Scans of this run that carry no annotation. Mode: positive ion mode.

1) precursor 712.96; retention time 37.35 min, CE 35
strong (>30%): 512.8075 523.3406 583.6063 611.7625 654.9387 665.4304 692.8113 696.3464 699.1074 700.0290 701.9890 702.7089
medium (5-30%): 465.9020 568.5699 574.2038 577.7605 673.7813 703.5327

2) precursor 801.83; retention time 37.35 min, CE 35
strong (>30%): 699.2571 738.4697 773.6780 780.9260 781.7783 790.2230

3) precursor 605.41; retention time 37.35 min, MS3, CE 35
strong (>30%): 577.4236
medium (5-30%): 355.2687 379.3406 450.2885 468.2973 474.3737 492.4017 578.4063 587.4062
weak (<5%): 337.1893 351.4179 448.2421 451.2480

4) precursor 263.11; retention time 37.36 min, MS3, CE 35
strong (>30%): 166.1608 217.1987 245.4385

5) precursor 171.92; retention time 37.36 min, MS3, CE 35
strong (>30%): 144.0405

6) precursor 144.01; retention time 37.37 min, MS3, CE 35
strong (>30%): 71.9104

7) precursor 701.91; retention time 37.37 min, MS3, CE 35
strong (>30%): 572.7076 584.8625 616.6382 637.4293 685.3088
medium (5-30%): 226.2449 336.4196 665.3846 683.8177 690.1238

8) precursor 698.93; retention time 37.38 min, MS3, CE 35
strong (>30%): 398.3609 656.3185
medium (5-30%): 230.6035 528.3975 606.0302 616.0933 688.5793

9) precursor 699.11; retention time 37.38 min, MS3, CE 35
strong (>30%): 516.9908 657.4699
medium (5-30%): 303.9477 618.5579 619.3888 689.8619

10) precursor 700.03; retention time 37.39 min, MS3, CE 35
strong (>30%): 528.3376 572.8793 575.6545 628.4318
medium (5-30%): 668.8004

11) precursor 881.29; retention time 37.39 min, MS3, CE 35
strong (>30%): 525.3627 702.9255 812.9303 835.0800 835.9219 843.4434 844.3165 845.2065 864.6770
medium (5-30%): 436.8332 696.6503 720.0820 739.2448 796.0366 842.7727 859.6103 871.3401

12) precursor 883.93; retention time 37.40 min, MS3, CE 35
strong (>30%): 705.4545 711.8984 716.9608 794.4046 818.8000 832.8227 834.8983 837.3591 856.0027 867.9745 873.4760
medium (5-30%): 275.2627 632.1735 665.0276 672.5988 677.6852 728.2841 864.6069

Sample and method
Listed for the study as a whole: food metagenome, blank sample
Mass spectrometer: LTQ-FT (Thermo Fisher Scientific)
Run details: organism: food metagenome; food: Cheese (Parmesan)
Title: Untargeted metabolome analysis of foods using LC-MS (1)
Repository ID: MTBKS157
